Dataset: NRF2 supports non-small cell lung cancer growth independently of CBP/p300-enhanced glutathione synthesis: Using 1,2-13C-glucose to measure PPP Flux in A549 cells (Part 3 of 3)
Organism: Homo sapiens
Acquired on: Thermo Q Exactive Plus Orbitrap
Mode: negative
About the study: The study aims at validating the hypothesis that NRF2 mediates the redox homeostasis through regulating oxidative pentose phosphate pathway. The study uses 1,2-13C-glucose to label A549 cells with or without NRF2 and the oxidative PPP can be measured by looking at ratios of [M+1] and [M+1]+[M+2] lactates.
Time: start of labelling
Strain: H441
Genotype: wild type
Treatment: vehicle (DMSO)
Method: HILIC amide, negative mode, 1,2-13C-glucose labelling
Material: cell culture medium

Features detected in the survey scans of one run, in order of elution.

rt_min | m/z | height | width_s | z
0.65 | 119.034 | 1.5e6 | 1 | -
0.65 | 305.082 | 3.5e5 | 3 | 1
0.65 | 248.952 | 1.6e5 | 10 | -
0.65 | 471.943 | 9.7e4 | 5 | -
0.65 | 134.046 | 9.0e5 | 5 | -
0.65 | 87.044 | 3.9e5 | 19 | -
0.65 | 116.932 | 1.9e5 | 38 | -
0.65 | 297.153 | 1.4e5 | 11 | -
0.66 | 115.075 | 5.5e5 | 16 | -
0.66 | 136.990 | 2.0e5 | 28 | -
0.66 | 118.029 | 1.3e5 | 3 | -
0.66 | 292.946 | 1.4e5 | 13 | -
0.66 | 116.924 | 1.2e5 | 6 | -
0.66 | 606.851 | 1.1e5 | 14 | -
0.67 | 116.886 | 1.8e5 | 6 | -
0.67 | 112.954 | 1.5e5 | 17 | -
0.69 | 249.103 | 4.1e5 | 2 | -
0.70 | 213.055 | 3.2e5 | 3 | 1
0.70 | 249.097 | 4.4e5 | 1 | -
0.70 | 256.961 | 1.5e5 | 25 | -
0.70 | 166.022 | 1.2e5 | 36 | -
0.71 | 121.028 | 5.4e5 | 42 | 1
0.71 | 248.846 | 5.2e5 | 6 | -
0.71 | 169.877 | 2.1e5 | 11 | -
0.71 | 248.994 | 1.5e5 | 7 | -
0.71 | 368.871 | 1.0e5 | 7 | -
0.72 | 106.040 | 5.1e5 | 2 | -
0.72 | 87.008 | 1.1e5 | 19 | -
0.72 | 169.877 | 2.0e5 | 1 | -
0.73 | 248.990 | 2.4e5 | 10 | -
0.73 | 118.932 | 2.1e5 | 6 | -
0.73 | 287.984 | 1.1e5 | 8 | -
0.74 | 210.931 | 3.2e5 | 36 | -
0.75 | 249.100 | 5.1e5 | 4 | -
0.75 | 156.000 | 3.8e5 | 91 | -
0.75 | 116.968 | 1.8e5 | 4 | -
0.75 | 116.923 | 1.7e5 | 7 | -
0.75 | 85.003 | 1.6e5 | 4 | -
0.75 | 169.877 | 1.9e5 | 1 | -
0.75 | 114.933 | 1.1e6 | 1 | -
0.75 | 135.970 | 1.1e6 | 39 | -
0.75 | 134.046 | 9.2e5 | 3 | -
0.76 | 272.883 | 1.2e6 | 43 | -
0.76 | 274.881 | 1.1e5 | 26 | -
0.76 | 174.933 | 9.8e4 | 20 | -
0.76 | 165.018 | 9.9e5 | 8 | -
0.76 | 248.956 | 2.8e5 | 47 | -
0.76 | 169.877 | 2.0e5 | 5 | -
0.78 | 248.846 | 5.2e5 | 4 | -
0.78 | 196.903 | 2.8e5 | 40 | -
0.78 | 201.906 | 1.2e5 | 8 | -
0.78 | 178.842 | 1.0e5 | 15 | -
0.79 | 119.034 | 1.5e6 | 7 | -
0.80 | 106.040 | 2.9e5 | 1 | -
0.80 | 141.923 | 1.0e5 | 1 | -
0.81 | 134.046 | 8.1e5 | 3 | -
0.81 | 273.127 | 5.3e5 | 3 | -
0.81 | 249.101 | 4.3e5 | 4 | -
0.81 | 116.968 | 1.7e5 | 4 | -
0.81 | 107.035 | 2.0e5 | 1 | -
0.81 | 120.056 | 1.1e5 | 4 | -
0.82 | 105.959 | 4.6e5 | 2 | -
0.82 | 473.283 | 3.0e5 | 3 | 1
0.82 | 273.629 | 1.4e5 | 3 | -
0.83 | 98.948 | 2.6e5 | 3 | -
0.83 | 321.211 | 2.6e5 | 3 | -
0.83 | 106.040 | 4.6e5 | 1 | -
0.84 | 439.113 | 1.5e5 | 2 | -
0.84 | 337.206 | 1.0e5 | 3 | -
0.84 | 339.200 | 1.0e6 | 3 | 1
0.84 | 309.174 | 2.2e5 | 3 | -
0.84 | 116.886 | 1.6e5 | 2 | -
0.84 | 237.952 | 1.5e5 | 11 | -
0.84 | 279.164 | 1.5e5 | 2 | -
0.84 | 85.003 | 1.4e5 | 10 | -
0.84 | 353.201 | 1.2e5 | 4 | -
0.85 | 248.847 | 3.9e5 | 4 | -
0.85 | 216.853 | 2.1e5 | 4 | -
0.85 | 116.924 | 1.4e5 | 6 | -
0.85 | 294.831 | 1.1e5 | 6 | -
0.86 | 132.899 | 2.9e5 | 8 | -
0.86 | 348.899 | 1.1e5 | 3 | -
0.87 | 106.040 | 1.0e6 | 1 | -
0.87 | 327.180 | 1.6e5 | 4 | -
0.87 | 135.894 | 6.5e5 | 6 | 1
0.87 | 169.833 | 1.9e5 | 7 | -
0.87 | 167.836 | 1.9e5 | 8 | -
0.87 | 96.959 | 1.1e5 | 2 | -
0.87 | 124.050 | 9.8e4 | 3 | -
0.88 | 187.006 | 5.2e5 | 2 | -
0.88 | 249.099 | 5.1e5 | 6 | -
0.88 | 172.991 | 1.8e5 | 2 | -
0.88 | 305.216 | 1.7e5 | 2 | -
0.88 | 116.968 | 1.7e5 | 5 | -
0.88 | 116.923 | 1.6e5 | 3 | -
0.88 | 279.127 | 1.5e5 | 2 | -
0.88 | 171.831 | 1.0e5 | 5 | -
0.88 | 119.034 | 1.4e6 | 2 | -
0.88 | 248.984 | 4.5e5 | 2 | -
0.88 | 158.975 | 4.1e5 | 2 | -
